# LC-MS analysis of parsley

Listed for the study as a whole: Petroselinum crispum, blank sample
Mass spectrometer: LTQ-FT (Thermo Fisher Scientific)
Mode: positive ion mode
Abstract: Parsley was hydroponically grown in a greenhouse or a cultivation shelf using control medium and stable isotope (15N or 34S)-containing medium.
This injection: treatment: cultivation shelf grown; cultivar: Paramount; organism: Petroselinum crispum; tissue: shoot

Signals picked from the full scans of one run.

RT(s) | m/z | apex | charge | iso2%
2679 | 348.2024 | 3.9e4 | - | -
2679 | 478.1856 | 3.8e4 | - | -
2679 | 529.2463 | 3.8e4 | - | -
2682 | 567.1704 | 1.5e5 | - | -
2682 | 695.2906 | 1.4e5 | 1 | -
2682 | 701.3967 | 9.0e4 | - | -
2682 | 427.1595 | 5.2e4 | - | -
2682 | 387.1640 | 3.9e4 | - | -
2682 | 313.1642 | 2.4e4 | - | -
2682 | 225.0967 | 2.2e4 | - | -
2686 | 853.3149 | 2.0e5 | 1 | -
2686 | 508.0569 | 6.8e4 | - | -
2686 | 1021.4639 | 3.8e4 | - | -
2690 | 451.0644 | 1.4e5 | - | -
2690 | 231.0497 | 1.1e5 | - | -
2690 | 435.0903 | 7.6e4 | - | -
2690 | 330.1372 | 6.0e4 | - | -
2693 | 681.2251 | 2.1e5 | - | -
2693 | 377.0861 | 1.7e5 | - | -
2693 | 458.1655 | 1.3e5 | - | -
2693 | 395.0967 | 1.2e5 | - | -
2693 | 290.0864 | 9.7e4 | - | -
2693 | 865.3304 | 8.7e4 | - | -
2693 | 1120.6157 | 7.7e4 | - | -
2693 | 844.2369 | 4.5e4 | - | -
2697 | 937.1676 | 1.3e5 | - | -
2697 | 907.2080 | 1.1e5 | - | -
2697 | 936.1641 | 9.5e4 | - | -
2697 | 474.1582 | 9.5e4 | - | -
2697 | 921.2163 | 9.4e4 | - | -
2700 | 271.0812 | 2.0e5 | - | -
2700 | 739.2619 | 1.8e5 | - | -
2700 | 843.0995 | 1.2e5 | - | -
2700 | 1189.3501 | 1.1e5 | - | -
2700 | 517.7170 | 1.0e5 | - | -
2700 | 560.3215 | 7.8e4 | - | -
2700 | 518.8411 | 6.0e4 | - | -
2700 | 249.2061 | 3.0e4 | - | -
2703 | 1353.3886 | 2.0e5 | - | -
2703 | 573.1659 | 1.5e5 | - | -
